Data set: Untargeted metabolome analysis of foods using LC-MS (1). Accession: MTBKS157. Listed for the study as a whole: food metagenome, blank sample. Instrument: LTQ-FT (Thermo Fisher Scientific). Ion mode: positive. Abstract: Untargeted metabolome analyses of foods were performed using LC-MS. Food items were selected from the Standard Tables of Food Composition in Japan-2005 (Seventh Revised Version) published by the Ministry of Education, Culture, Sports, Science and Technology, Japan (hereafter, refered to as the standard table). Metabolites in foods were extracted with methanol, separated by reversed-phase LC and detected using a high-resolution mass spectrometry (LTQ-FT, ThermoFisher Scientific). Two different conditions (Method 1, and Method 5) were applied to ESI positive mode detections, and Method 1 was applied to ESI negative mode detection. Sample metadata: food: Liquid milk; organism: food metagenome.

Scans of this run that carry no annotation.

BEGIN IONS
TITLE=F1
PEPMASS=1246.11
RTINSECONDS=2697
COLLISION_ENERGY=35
602.4918 24
762.6857 27
816.6481 27
893.9644 69
927.9680 29
977.6669 91
993.8921 28
1067.9380 29
1094.8716 33
1102.1674 24
1126.9143 28
1135.2494 44
1142.8958 100
1143.7906 38
1144.4093 24
1191.1172 45
1212.0197 52
1233.3978 35
END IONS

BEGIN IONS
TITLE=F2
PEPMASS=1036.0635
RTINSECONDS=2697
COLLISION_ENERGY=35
1018.0630 100
END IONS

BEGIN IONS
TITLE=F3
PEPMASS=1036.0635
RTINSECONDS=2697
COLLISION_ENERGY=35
684.6851 6
693.3214 8
694.1716 5
762.1625 36
815.6960 6
829.8226 18
893.5378 30
933.6603 9
958.5682 11
966.9945 100
983.2380 20
984.0955 7
END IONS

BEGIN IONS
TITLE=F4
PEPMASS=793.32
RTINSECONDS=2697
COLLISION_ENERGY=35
663.9561 55
670.5549 41
679.3577 23
710.5225 49
730.2508 38
736.6230 56
753.9222 65
757.6435 34
762.1337 48
770.8804 23
772.3359 100
END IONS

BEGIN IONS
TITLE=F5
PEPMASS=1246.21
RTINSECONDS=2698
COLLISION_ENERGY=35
914.7985 17
1002.5250 26
1056.0791 17
1090.6591 16
1099.8379 42
1102.1854 69
1136.1888 91
1137.9542 45
1142.7990 100
1145.1141 30
1158.6145 44
1179.7170 40
1182.6746 13
1187.5516 79
1192.2422 17
1192.9939 26
1226.4896 40
1228.6648 36
END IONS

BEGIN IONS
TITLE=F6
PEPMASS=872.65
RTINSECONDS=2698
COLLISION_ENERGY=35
695.5902 85
761.9146 58
823.0413 86
827.8934 68
829.7729 93
833.6669 55
835.6581 69
842.8359 100
END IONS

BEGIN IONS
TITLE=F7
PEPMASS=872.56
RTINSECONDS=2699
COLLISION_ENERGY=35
761.8760 32
787.0704 100
835.8173 34
837.0493 36
END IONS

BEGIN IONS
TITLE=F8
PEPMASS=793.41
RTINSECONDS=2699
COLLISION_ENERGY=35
653.9435 38
670.3442 31
679.1751 28
710.7940 98
730.3535 32
736.9313 52
749.6027 37
753.6668 100
754.6812 32
756.9845 49
761.8953 73
767.2051 28
772.2059 60
END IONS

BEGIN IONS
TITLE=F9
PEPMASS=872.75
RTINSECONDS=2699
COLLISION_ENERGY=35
615.5400 21
750.9611 28
754.2335 24
754.8724 18
761.8919 42
786.3558 50
825.5919 30
829.8841 33
835.2017 100
END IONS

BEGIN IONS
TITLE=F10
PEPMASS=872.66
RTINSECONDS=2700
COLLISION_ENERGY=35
750.9294 96
762.3702 71
786.3725 69
824.3922 63
833.2599 96
835.4615 100
END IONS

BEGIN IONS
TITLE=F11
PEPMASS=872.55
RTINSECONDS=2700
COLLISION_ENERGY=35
610.9562 50
748.0699 36
751.6093 100
762.6937 27
806.7226 41
825.4994 49
826.5508 34
835.8683 79
END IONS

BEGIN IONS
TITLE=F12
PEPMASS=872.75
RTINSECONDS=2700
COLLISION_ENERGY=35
670.4557 31
737.1082 45
750.8090 100
753.9820 47
754.9888 38
761.9380 31
786.5108 54
795.7057 38
806.1575 21
825.6514 39
829.7878 68
835.1262 91
847.5406 21
END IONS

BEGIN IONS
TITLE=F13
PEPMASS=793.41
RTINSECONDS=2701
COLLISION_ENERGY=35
432.8810 27
660.5849 30
670.2792 35
707.9977 29
710.6788 95
736.8276 39
750.7428 26
753.8165 100
754.6446 31
761.8529 77
771.9184 27
END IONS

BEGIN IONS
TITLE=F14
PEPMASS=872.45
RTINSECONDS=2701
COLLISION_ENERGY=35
615.8693 32
730.8968 29
751.4598 100
762.0927 31
805.8058 32
806.8193 31
END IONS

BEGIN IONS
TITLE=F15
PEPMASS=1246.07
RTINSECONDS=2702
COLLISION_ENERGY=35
945.3621 35
1001.6985 23
1023.3511 72
1042.5291 35
1043.2208 38
1093.1195 39
1101.3016 34
1106.6838 57
1107.8126 50
1119.5842 34
1132.6821 36
1133.3286 100
1136.3784 35
1143.1700 43
1145.1619 28
1194.5762 29
1210.2098 34
1213.4462 88
END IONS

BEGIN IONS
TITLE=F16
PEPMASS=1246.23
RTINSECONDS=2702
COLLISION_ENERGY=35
707.5249 8
782.4730 16
803.3778 12
843.2358 9
873.4042 8
923.0325 21
927.5184 13
931.6086 10
1002.9153 10
1004.0044 12
1021.1692 29
1060.3701 26
1136.7778 18
1170.9998 23
1184.7811 63
1207.7832 19
1227.5983 20
1230.3320 100
END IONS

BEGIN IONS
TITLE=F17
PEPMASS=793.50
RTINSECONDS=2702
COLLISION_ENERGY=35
690.5320 39
710.5820 53
711.3210 46
734.0220 35
750.7645 59
753.9030 82
754.5516 59
756.9312 100
757.5325 30
762.2206 89
763.0240 30
772.1442 36
772.8126 95
END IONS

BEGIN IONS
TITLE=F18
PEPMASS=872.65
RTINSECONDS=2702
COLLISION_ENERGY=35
730.7795 32
750.9684 31
786.6039 40
806.3964 68
825.2458 100
826.1224 48
829.8718 36
831.7231 33
835.1653 74
END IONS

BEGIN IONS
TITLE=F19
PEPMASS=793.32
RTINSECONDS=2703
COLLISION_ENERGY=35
710.5057 32
752.3057 17
753.5081 42
762.3902 38
772.3733 100
END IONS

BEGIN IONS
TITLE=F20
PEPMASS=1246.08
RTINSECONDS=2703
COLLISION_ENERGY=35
593.4598 27
758.3504 93
763.6877 57
782.3954 42
835.6229 47
981.6403 83
983.6848 24
1002.6348 35
1073.8679 52
1094.6764 60
1097.9510 62
1138.1217 59
1224.0099 100
1228.6841 31
END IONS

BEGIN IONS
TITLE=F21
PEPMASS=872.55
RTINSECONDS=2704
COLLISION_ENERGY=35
762.0772 64
825.4703 93
829.6981 100
END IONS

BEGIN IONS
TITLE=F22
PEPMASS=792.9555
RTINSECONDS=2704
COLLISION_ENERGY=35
567.2383 22
654.1215 17
679.2104 21
701.4290 27
710.5792 46
736.4828 46
754.0339 100
755.1409 23
757.0206 57
762.1740 50
772.3185 40
774.6307 24
END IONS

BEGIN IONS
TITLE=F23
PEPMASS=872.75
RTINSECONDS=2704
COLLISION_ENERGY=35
670.1317 23
670.7635 25
750.9084 55
753.7520 71
754.5887 34
761.9918 58
786.3260 34
795.1690 21
825.0838 25
826.0887 37
829.5917 100
835.2682 49
836.3574 22
858.2516 28
END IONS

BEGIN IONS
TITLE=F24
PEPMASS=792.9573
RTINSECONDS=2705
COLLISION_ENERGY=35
670.2553 22
690.1607 19
693.9175 16
702.2584 20
710.8267 18
730.7025 18
734.5168 15
736.8804 16
750.8940 23
752.4073 30
753.9070 100
756.9962 34
760.8882 18
762.2477 78
770.0650 30
772.5483 67
END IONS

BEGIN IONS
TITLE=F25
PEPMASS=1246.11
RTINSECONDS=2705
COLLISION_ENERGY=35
434.9734 9
499.7901 12
573.4925 34
875.7682 12
957.5321 13
1003.2542 24
1014.9275 30
1041.9150 93
1124.1079 25
1165.4534 50
1169.6227 44
1178.0490 23
1192.2306 26
1209.5850 92
1213.6101 100
1214.4871 11
1232.0090 9
1234.2034 50
END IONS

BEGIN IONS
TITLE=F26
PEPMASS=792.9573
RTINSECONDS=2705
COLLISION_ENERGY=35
670.3642 37
694.1040 30
710.6011 75
730.3792 28
736.9760 28
750.7849 33
753.7794 49
754.4121 51
755.6415 36
756.8683 58
757.5464 40
762.2631 100
772.0799 55
778.0087 47
END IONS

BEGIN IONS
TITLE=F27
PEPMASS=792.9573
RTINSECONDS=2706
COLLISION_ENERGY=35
322.1856 17
567.4756 17
679.1154 12
702.3740 18
710.6180 100
736.7074 71
747.5066 13
754.3470 15
762.0452 23
770.3380 17
772.0004 24
778.9211 16
END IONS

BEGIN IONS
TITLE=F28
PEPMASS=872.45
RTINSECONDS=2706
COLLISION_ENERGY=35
628.5652 10
694.8387 27
751.1417 45
751.7480 31
752.5237 13
755.7755 12
786.8738 100
803.5162 19
806.2298 29
826.2297 24
828.1381 15
832.3555 18
833.7350 10
835.5895 36
836.3539 21
841.0707 10
843.9042 14
851.0286 11
END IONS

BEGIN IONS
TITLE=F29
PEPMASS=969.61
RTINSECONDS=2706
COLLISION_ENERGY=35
750.7427 54
885.5246 37
893.6570 91
905.9671 57
939.5797 31
942.2143 71
954.5804 100
END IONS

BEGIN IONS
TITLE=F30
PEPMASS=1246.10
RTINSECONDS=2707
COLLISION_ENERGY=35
715.8734 11
917.9896 28
932.0962 14
982.8883 100
984.5548 10
1002.0010 6
1002.7986 8
1020.3904 14
1100.5796 67
1133.5278 34
1205.3896 20
1207.5325 20
1211.0212 12
1214.3142 57
END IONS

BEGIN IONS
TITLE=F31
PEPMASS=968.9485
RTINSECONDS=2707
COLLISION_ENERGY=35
754.3819 31
818.6004 38
892.9634 43
905.7125 100
912.7045 46
938.2731 61
941.9454 36
942.8525 100
947.7150 40
954.4175 58
END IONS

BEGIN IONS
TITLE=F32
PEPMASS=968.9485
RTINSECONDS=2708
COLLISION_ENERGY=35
670.3547 30
751.2150 27
761.9777 100
795.6826 27
825.5257 34
829.9787 32
893.2452 70
912.6607 43
933.8823 32
941.7183 40
942.8659 32
954.5689 30
955.2756 34
END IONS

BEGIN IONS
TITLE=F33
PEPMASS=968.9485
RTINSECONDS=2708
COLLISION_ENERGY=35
851.0815 72
893.3220 92
906.8457 58
939.2725 67
941.9716 100
950.8482 98
END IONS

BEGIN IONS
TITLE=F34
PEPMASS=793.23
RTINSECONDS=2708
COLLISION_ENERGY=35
322.1672 12
453.2353 11
548.2847 36
570.4085 38
662.5237 26
678.9641 10
679.5904 14
702.0175 11
710.5433 100
717.3302 12
728.0989 15
736.4886 16
737.2254 26
757.8088 10
END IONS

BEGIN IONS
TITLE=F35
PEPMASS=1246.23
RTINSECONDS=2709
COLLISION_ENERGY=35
615.1532 9
746.8461 8
762.1548 13
829.5400 9
982.7069 26
1032.6053 15
1043.5320 14
1099.9229 11
1105.7695 100
1106.6995 24
1134.8594 18
1142.2993 73
1143.0481 29
1176.1014 12
1197.5142 8
1208.6377 15
1222.7886 14
1233.0657 9
END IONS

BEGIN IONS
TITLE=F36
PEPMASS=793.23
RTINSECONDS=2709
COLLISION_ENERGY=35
432.8974 17
653.4639 16
710.9079 100
730.6074 20
734.2530 18
736.4879 32
737.1036 18
750.8724 19
753.5760 27
756.7252 35
762.3460 37
767.1102 18
772.3096 17
END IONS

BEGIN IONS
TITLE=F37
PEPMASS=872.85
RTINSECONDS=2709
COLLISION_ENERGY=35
708.0379 23
750.9440 44
753.8504 38
761.9309 27
762.8601 22
786.4526 24
787.1158 25
795.6455 44
805.6837 20
825.5294 41
829.8179 100
833.6443 31
835.5026 51
END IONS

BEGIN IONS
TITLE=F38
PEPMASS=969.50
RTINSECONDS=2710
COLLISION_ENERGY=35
762.3314 79
893.5057 100
912.5231 89
917.2001 76
938.2402 96
942.5927 75
955.7470 93
END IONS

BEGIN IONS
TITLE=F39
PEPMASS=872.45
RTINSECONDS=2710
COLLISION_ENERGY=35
667.0474 18
751.2358 100
752.9225 26
754.8090 42
818.7929 19
823.2842 38
825.5620 32
835.8129 16
END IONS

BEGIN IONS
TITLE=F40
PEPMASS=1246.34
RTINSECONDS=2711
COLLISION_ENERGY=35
453.1937 20
938.4121 26
1041.3793 18
1064.2522 20
1105.7397 26
1106.3964 13
1107.1671 11
1112.6843 21
1131.0079 12
1134.5813 60
1138.0447 13
1142.2690 100
1143.0929 86
1189.0892 28
1208.0432 15
1222.3422 81
1228.8843 23
1233.2931 13
END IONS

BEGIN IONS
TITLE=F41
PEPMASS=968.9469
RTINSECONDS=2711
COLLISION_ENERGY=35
750.9351 36
754.2962 45
762.0745 100
795.9692 51
829.7094 78
833.0464 40
886.8876 34
892.7047 50
893.6507 100
937.2585 39
941.8838 65
942.9363 58
943.7871 40
END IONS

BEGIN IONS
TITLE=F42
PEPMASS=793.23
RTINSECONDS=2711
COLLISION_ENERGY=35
615.3582 39
736.7640 46
752.8331 35
754.4913 70
757.0867 35
762.4187 35
769.7589 36
772.2784 100
775.4949 38
781.3218 32
END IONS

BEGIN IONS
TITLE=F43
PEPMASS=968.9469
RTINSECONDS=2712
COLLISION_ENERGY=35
670.5034 32
754.7895 29
829.5651 92
908.2745 32
938.4189 54
941.7341 91
942.7654 53
954.9348 100
END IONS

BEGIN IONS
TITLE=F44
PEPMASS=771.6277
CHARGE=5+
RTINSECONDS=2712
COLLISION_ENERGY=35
717.3511 12
724.1664 18
727.3669 15
748.9490 100
756.8123 60
792.4045 14
827.7628 9
863.5148 8
909.0420 56
916.1708 12
965.3798 20
998.1929 30
998.8311 7
1021.9586 36
1833.4332 8
1959.9861 9
1989.4833 21
1998.9674 9
END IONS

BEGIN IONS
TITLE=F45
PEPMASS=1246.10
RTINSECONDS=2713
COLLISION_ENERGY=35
412.9169 23
563.8664 22
716.8513 36
843.3784 24
857.6064 22
905.6841 20
1001.7073 24
1076.0032 66
1141.6846 86
1152.8682 24
1166.9708 33
1171.8572 100
1172.9978 32
1201.6445 43
1213.0271 22
1222.5774 44
1223.6727 53
1226.8391 45
END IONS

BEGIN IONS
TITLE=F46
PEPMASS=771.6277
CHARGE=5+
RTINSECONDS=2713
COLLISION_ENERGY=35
724.1592 24
727.4040 23
748.8898 100
756.7742 69
792.4286 14
884.2960 7
909.0501 45
916.1507 10
965.4597 17
998.4390 41
1021.9778 36
1103.3451 14
1952.7631 19
1969.3992 11
1984.5334 13
1992.8063 18
1993.8108 10
1995.8544 7
END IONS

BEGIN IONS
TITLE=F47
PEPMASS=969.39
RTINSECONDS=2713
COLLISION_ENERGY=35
751.0340 68
888.5872 95
893.1110 51
938.3511 100
942.0143 83
944.3860 51
951.3022 53
END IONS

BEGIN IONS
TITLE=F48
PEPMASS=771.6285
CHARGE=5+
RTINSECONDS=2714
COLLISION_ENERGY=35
717.1924 12
724.1830 26
727.3245 52
748.8859 100
756.8501 89
792.4634 14
908.9194 54
965.1128 24
998.1664 39
1021.9253 48
1910.8069 52
1928.3558 13
1960.0336 13
1989.9269 17
1994.0598 18
1995.2035 30
1996.4623 17
1998.5906 16
END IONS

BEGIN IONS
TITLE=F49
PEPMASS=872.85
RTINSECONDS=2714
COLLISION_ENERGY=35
670.3136 47
751.0057 67
753.9677 30
754.7076 28
758.0665 32
762.0528 54
786.5474 59
795.7681 52
805.9553 43
825.0789 32
829.6859 100
830.9581 28
835.3310 67
835.9561 25
END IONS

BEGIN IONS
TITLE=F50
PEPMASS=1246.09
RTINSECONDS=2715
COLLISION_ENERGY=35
578.1973 26
584.0660 20
589.4556 10
668.8318 42
727.9281 100
748.3905 11
803.6614 8
861.2422 54
880.6067 24
1049.7207 10
1086.7158 14
1100.5934 81
1175.1897 45
1201.5305 33
1216.7905 16
END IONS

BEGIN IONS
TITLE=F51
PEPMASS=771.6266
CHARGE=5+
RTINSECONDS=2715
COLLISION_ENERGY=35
724.0637 27
727.3266 18
748.8315 100
756.7606 69
792.4554 12
863.5056 10
884.3692 12
908.9859 54
916.2481 11
965.2490 18
998.3234 44
1021.9273 48
1103.3469 10
1958.6155 25
1972.1853 10
1979.1542 11
1995.4875 18
1999.2657 10
END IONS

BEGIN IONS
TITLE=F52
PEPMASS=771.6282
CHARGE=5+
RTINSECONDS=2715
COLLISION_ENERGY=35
717.1619 17
724.2059 34
727.3540 30
748.7570 100
756.7039 70
908.9826 71
998.0532 37
1021.7986 42
1884.8226 17
1968.5632 51
1973.6394 42
1979.8547 20
1982.7386 18
1984.2410 24
1989.7136 58
1990.4768 25
1992.9973 18
1999.3134 23
END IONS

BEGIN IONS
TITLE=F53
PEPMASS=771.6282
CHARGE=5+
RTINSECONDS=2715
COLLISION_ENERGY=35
724.2809 27
727.4363 28
748.9836 95
756.8958 100
792.4124 12
827.7947 7
863.4462 9
884.3238 7
909.1625 56
916.2757 13
965.1853 21
998.4292 33
1021.9163 37
1103.3086 11
1962.9877 11
1986.2605 66
1992.7229 8
1995.2418 7
END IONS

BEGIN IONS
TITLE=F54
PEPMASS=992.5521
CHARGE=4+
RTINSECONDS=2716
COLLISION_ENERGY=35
635.3915 5
636.3448 4
653.3779 15
761.9688 13
843.1195 8
893.4333 5
1032.6141 8
1099.8857 5
1105.8813 100
1142.3860 54
1191.9789 7
1339.4340 9
1909.4524 5
1915.7648 7
1986.3663 6
1990.7716 11
1997.0906 4
1999.1066 5
END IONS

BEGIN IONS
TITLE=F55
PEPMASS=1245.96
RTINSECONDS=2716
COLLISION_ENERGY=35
345.3491 31
363.0885 23
452.8159 29
458.1855 21
471.8174 49
589.7594 15
803.4586 30
829.5151 43
830.4254 39
1002.6931 23
1017.9301 56
1094.8259 44
1144.2261 44
1145.6443 100
1149.7297 41
1217.6477 83
1228.3884 27
1229.1434 27
END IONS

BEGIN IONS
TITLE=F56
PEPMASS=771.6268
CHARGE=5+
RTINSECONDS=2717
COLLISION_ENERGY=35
717.1530 9
724.1914 20
727.3099 13
748.9106 100
756.8500 71
792.3846 10
909.1531 35
916.4143 10
965.4293 20
998.2573 30
1021.9713 38
1103.5114 9
1910.4088 7
1937.7284 9
1960.4558 7
1973.8876 10
1987.3063 8
1995.4949 7
END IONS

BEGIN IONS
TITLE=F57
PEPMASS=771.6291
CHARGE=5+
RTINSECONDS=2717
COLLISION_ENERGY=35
748.7850 71
756.7603 25
1021.8150 24
1905.7048 51
1929.1398 13
1938.9651 14
1944.0939 49
1954.8475 16
1963.7209 17
1970.8307 25
1974.2395 23
1981.0621 17
1982.3988 31
1985.0157 100
1986.3666 30
1993.2751 23
1995.5341 12
1997.6604 14
END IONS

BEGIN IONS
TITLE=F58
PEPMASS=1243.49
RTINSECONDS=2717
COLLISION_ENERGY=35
669.5709 27
761.9352 73
1080.6479 30
1090.9266 31
1100.0885 57
1125.1152 26
1143.6472 100
1144.2664 32
1165.1700 58
1166.0940 40
1182.8289 62
1204.3059 59
1207.8682 93
1213.2834 79
1214.2379 63
1221.8903 46
1223.4642 58
1225.2886 61
END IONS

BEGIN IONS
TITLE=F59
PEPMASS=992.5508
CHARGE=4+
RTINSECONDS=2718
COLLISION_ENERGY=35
635.3734 5
653.3864 18
761.9529 14
843.0781 6
893.5114 4
933.5880 5
938.2281 4
1032.5891 8
1099.8463 8
1105.8828 100
1142.3979 49
1191.6671 4
1339.3817 9
1930.5760 3
1938.6165 8
1956.6085 5
1984.0316 6
1994.2225 4
END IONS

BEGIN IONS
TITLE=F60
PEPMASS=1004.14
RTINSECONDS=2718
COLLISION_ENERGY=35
560.3493 53
628.6661 28
717.7675 37
859.8387 31
918.6786 64
966.1174 100
986.6208 78
END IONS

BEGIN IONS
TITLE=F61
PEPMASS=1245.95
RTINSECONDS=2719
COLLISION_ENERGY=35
621.3025 19
781.6016 32
802.4542 30
919.9247 33
933.4736 98
938.0623 74
1035.6913 38
1042.7294 16
1115.7678 54
1142.4619 89
1146.2657 70
1183.2900 20
1196.1943 71
1201.6953 23
1202.9169 51
1222.5117 66
1224.4628 18
1233.2964 100
END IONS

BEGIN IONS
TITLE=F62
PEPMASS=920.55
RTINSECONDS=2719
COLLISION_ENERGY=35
670.7891 10
751.7222 12
756.7095 18
757.5726 24
758.4495 11
762.2488 100
802.6015 29
803.8230 14
805.3447 17
808.2191 9
825.1937 38
826.3936 21
829.5320 78
830.2125 25
838.9351 11
888.3297 11
901.8328 20
908.7056 9
END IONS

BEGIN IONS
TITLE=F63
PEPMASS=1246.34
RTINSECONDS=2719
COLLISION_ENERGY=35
761.7998 29
829.5098 25
995.0371 24
1007.2623 31
1032.5627 21
1043.5214 34
1072.8386 24
1105.7013 100
1106.5139 28
1136.3828 26
1142.4850 74
1193.1190 33
1197.4362 20
1209.0066 23
1218.3445 22
1222.7681 38
1228.2515 41
1228.8994 34
END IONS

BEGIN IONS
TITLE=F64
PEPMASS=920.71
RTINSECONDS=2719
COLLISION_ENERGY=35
670.4226 16
717.4868 13
757.1448 28
761.9565 39
762.6492 14
763.3998 11
795.2614 13
802.5620 13
825.0856 21
829.6840 100
830.7292 22
838.6878 12
844.4122 13
846.1624 17
848.9998 12
851.4292 10
887.5702 17
893.3015 20
END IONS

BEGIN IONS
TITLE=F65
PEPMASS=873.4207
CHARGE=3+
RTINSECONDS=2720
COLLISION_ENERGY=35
788.6651 9
1862.1565 4
1891.0891 10
1913.4945 6
1926.1166 5
1958.7811 35
1966.9080 18
1967.7557 4
1972.8640 47
1975.6775 34
1978.3132 5
1979.1360 6
1987.4476 66
1988.8390 8
1991.8463 27
1993.8021 100
1994.5070 8
1999.8577 7
END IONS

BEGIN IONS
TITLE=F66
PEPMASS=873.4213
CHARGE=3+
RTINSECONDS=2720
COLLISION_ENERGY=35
415.1932 13
788.5038 11
993.5259 13
1102.5161 100
1103.1587 29
1898.9215 15
1933.8923 14
1935.4760 30
1953.2692 78
1958.3121 21
1968.2830 11
1975.6272 58
1977.7107 19
1978.8727 24
1987.1915 21
1988.8925 15
1994.2941 18
1997.6409 14
END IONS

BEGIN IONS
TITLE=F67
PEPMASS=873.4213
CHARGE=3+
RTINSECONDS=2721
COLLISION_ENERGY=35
786.8152 11
830.0452 7
835.4669 13
912.7754 10
942.2382 11
982.8251 8
1044.0918 9
1905.2838 10
1931.5023 9
1944.8986 11
1951.3757 29
1961.5687 12
1962.9510 28
1968.3077 10
1988.3943 7
1989.1432 11
1991.3715 13
1995.8243 100
END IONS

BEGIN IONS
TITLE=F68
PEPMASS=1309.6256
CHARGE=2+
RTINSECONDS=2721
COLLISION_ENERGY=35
700.2952 19
718.3894 25
1093.7034 24
1102.7228 29
1139.4275 19
1198.9041 18
1207.6475 25
1208.2622 19
1479.7570 28
1689.7579 37
1896.4124 18
1900.8824 100
1901.8776 58
1923.1027 42
1930.7976 36
1953.6155 28
1962.6555 19
1968.2296 34
END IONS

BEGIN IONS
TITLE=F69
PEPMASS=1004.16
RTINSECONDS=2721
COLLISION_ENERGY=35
490.1764 11
626.2269 15
627.4586 23
638.6949 11
659.6713 16
853.5588 14
875.6284 100
904.4286 11
917.4393 13
923.4722 17
958.4321 54
960.9048 29
967.7482 23
986.5938 14
987.6909 41
END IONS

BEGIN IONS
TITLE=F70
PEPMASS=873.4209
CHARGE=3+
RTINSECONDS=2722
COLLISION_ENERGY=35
786.7337 8
835.3749 12
942.2957 19
982.9279 12
1102.5421 16
1142.6882 9
1256.4071 8
1858.6796 40
1939.3353 9
1944.1482 12
1950.3539 11
1961.8131 57
1964.8889 9
1966.0448 9
1986.3107 83
1993.7750 100
1996.3678 41
1999.1534 30
END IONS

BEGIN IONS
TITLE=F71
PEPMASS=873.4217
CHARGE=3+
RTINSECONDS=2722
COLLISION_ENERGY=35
415.3359 9
1093.8822 6
1102.7212 100
1867.4324 7
1918.8729 9
1930.8204 4
1939.6189 4
1977.3153 6
1985.9789 8
1995.8290 7
1999.9403 21
END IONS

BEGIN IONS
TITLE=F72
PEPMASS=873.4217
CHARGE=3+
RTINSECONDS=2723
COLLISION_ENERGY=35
751.1945 45
754.2340 47
762.0164 37
786.6110 80
830.0695 89
941.9849 55
942.8019 73
982.8596 68
983.4977 41
1043.6538 45
1044.3440 44
1933.0616 48
1969.5543 92
1981.9646 58
1987.8263 93
1994.5828 89
1996.7272 65
1999.9095 100
END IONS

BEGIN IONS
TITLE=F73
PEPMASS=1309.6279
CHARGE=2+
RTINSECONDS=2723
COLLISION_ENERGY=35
1084.8967 18
1093.6776 14
1102.7631 32
1139.6870 29
1198.9871 17
1207.8462 38
1275.6277 13
1291.9209 21
1479.6908 38
1486.6654 16
1689.7521 33
1900.9115 100
1902.0121 46
1975.2101 39
1983.5822 17
1990.3429 17
1996.8414 15
1998.0471 28
END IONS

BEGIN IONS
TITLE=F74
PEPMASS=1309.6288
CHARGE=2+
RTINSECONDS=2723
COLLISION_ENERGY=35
1207.7570 11
1479.6503 16
1689.6731 10
1868.4172 21
1900.9036 48
1903.9576 16
1945.1965 10
1949.4901 9
1970.5260 100
1985.1691 36
1986.3407 9
1987.1603 23
1989.9954 15
1991.0037 27
1992.0725 10
1993.9774 49
1997.0515 14
1999.0667 20
END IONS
